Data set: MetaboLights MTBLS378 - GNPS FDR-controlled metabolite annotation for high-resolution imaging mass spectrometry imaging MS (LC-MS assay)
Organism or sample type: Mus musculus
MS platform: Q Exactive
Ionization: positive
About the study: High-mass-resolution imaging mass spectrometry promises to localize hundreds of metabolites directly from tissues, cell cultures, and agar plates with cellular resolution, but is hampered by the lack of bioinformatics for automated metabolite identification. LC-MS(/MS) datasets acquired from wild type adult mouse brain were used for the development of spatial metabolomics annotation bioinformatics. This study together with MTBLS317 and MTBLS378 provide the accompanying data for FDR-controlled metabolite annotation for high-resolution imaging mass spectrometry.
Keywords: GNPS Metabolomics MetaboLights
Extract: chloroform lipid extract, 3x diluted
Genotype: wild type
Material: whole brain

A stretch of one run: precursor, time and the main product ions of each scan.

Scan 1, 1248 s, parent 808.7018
50-100%: [184.0735 792.6713]
10-50%: [630.6223 625.5145 723.6489]
0-10%: [648.6270 562.0616 250.2277 188.8691 77.0998 75.9932 72.9759]

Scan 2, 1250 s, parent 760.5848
50-100%: [760.5944]
10-50%: [392.2925 369.3363 184.0735]
0-10%: [619.6027 492.3449 364.2615 397.3672 448.3581 313.2729]

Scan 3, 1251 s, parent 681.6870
50-100%: [618.6182]
10-50%: [664.4565 636.6312 619.6239]
0-10%: [637.6349 663.6249]

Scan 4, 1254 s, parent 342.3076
50-100%: [342.3082]
0-10%: [286.8544 122.1348]

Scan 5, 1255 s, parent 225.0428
50-100%: [225.0431]
10-50%: [70.9782 70.9738]
0-10%: [200.8456 207.0334 109.1455 78.8822]

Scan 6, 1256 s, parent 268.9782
50-100%: [268.9778]
10-50%: [70.9610 70.9567]
0-10%: [116.9431 106.9827 108.8874]

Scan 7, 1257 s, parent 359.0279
50-100%: [359.0283]
10-50%: [341.0198]
0-10%: [344.9765 147.0438]

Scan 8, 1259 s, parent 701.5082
50-100%: [603.5348]
10-50%: [282.2794]
0-10%: [283.2830 397.3676]

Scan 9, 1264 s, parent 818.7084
50-100%: [639.6291 621.6185]
10-50%: [397.3678 818.7080]
0-10%: [633.5822]

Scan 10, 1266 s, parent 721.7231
50-100%: [676.6437]
10-50%: [606.5496 658.6495 686.6143 704.6282]
0-10%: [341.3060 420.3557 659.6516 419.3520 342.3092]

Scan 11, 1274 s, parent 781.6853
50-100%: [736.6276]
10-50%: [480.3875 498.3971]

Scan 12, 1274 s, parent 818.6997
50-100%: [818.6985]
10-50%: [633.5820 184.0735]
0-10%: [677.6650 336.3268]

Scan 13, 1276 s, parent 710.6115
50-100%: [454.3715]
10-50%: [472.3822 710.6085]
0-10%: [360.2574 426.3775]

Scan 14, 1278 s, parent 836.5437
50-100%: [651.5350]
10-50%: [836.5365]

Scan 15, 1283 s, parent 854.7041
50-100%: [60.0817]
10-50%: [854.7011 60.0565]

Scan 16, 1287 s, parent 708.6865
50-100%: [708.6830 663.4548]
10-50%: [645.6144 663.6201 395.3525]
0-10%: [479.3685 529.2386 690.6340 369.3470 318.0632]

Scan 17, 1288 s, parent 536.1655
50-100%: [536.1657]
10-50%: [519.1394 503.1080 299.0617]
0-10%: [281.0536 503.0421]

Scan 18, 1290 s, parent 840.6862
50-100%: [655.5660 840.6819]
10-50%: [197.0809]
0-10%: [474.3712 699.6552]

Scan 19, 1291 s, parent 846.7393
50-100%: [667.6604 649.6498]
10-50%: [425.3989 661.6120]
0-10%: [184.0735 313.2740 397.3684]

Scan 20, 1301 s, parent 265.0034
50-100%: [265.0031 256.0026]
0-10%: [224.1094 187.7904 67.0592 180.8975]

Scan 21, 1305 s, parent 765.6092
50-100%: [509.4276 483.4036]
10-50%: [482.4012 723.5179 508.4194 527.4334 500.4130 501.4162 200.1184 724.4717 354.9481 198.9022 100.8727]

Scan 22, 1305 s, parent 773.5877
50-100%: [308.2949 309.2973 368.3238 367.3209]
10-50%: [340.2952 283.2836 337.3292 282.2794 723.6050 336.3275]
0-10%: [632.5623 394.3374 250.1637 164.1077 166.1147 460.2469 166.1009 96.9517 94.8732]

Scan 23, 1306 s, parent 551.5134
50-100%: [478.4268]
10-50%: [495.2666 477.4185 534.1933 528.3313 100.0007 104.9667]
0-10%: [394.4600 121.1209]

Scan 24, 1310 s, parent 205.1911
50-100%: [87.0447 149.0235]
10-50%: [205.1920]
0-10%: [188.1650 71.0961 53.9449]

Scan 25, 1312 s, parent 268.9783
50-100%: [268.9784]
10-50%: [70.9652 70.9695]
0-10%: [217.8105 237.7528 70.0662]

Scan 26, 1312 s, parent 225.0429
50-100%: [225.0432]
0-10%: [172.1844 144.1159 130.8262]

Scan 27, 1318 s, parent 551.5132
50-100%: [478.4248 495.2652]
10-50%: [534.1861 475.4957 145.0884 253.0567 430.3270 279.7017 273.1110]

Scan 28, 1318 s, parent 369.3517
50-100%: [369.3521 70.9486]
10-50%: [70.9445]
0-10%: [59.9775 114.9242 134.1702 82.9270]

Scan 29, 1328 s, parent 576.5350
50-100%: [72.0503]
10-50%: [420.8242 232.2732 67.0410]

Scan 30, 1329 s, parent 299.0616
50-100%: [299.0620]
10-50%: [281.0508 71.0039]
0-10%: [71.0006 200.2337 67.9714]

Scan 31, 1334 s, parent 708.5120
50-100%: [708.5122]
10-50%: [663.4550 70.9472]
0-10%: [70.9518 261.2143 120.8338]

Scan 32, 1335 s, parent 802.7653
50-100%: [518.4938]
10-50%: [546.5256 520.5099]
0-10%: [640.6216 184.0742 723.6595]

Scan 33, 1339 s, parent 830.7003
50-100%: [830.6923]
10-50%: [70.9962 70.9918 184.0742]
0-10%: [723.6698 825.6164 144.8805 598.9370]

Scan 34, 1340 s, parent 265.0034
50-100%: [265.0032 256.0034]
10-50%: [72.0193 241.9871]

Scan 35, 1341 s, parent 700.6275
50-100%: [683.6010]
10-50%: [413.3080]

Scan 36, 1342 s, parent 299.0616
50-100%: [299.0618]
10-50%: [281.0515 71.0233]
0-10%: [71.0278 206.7840]

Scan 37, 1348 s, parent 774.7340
50-100%: [369.3519]
10-50%: [71.0817]

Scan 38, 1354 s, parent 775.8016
50-100%: [775.8006]
10-50%: [70.9418]
0-10%: [70.9388 513.4390 292.8342 185.0785 289.7538 227.0203 370.3621 723.4044 70.0659 259.1584 164.9276]

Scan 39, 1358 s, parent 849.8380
50-100%: [520.5093]
10-50%: [548.5406]
0-10%: [72.0687]

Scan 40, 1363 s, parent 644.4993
50-100%: [626.4919 644.4942]
10-50%: [546.5285]
0-10%: [388.4784]
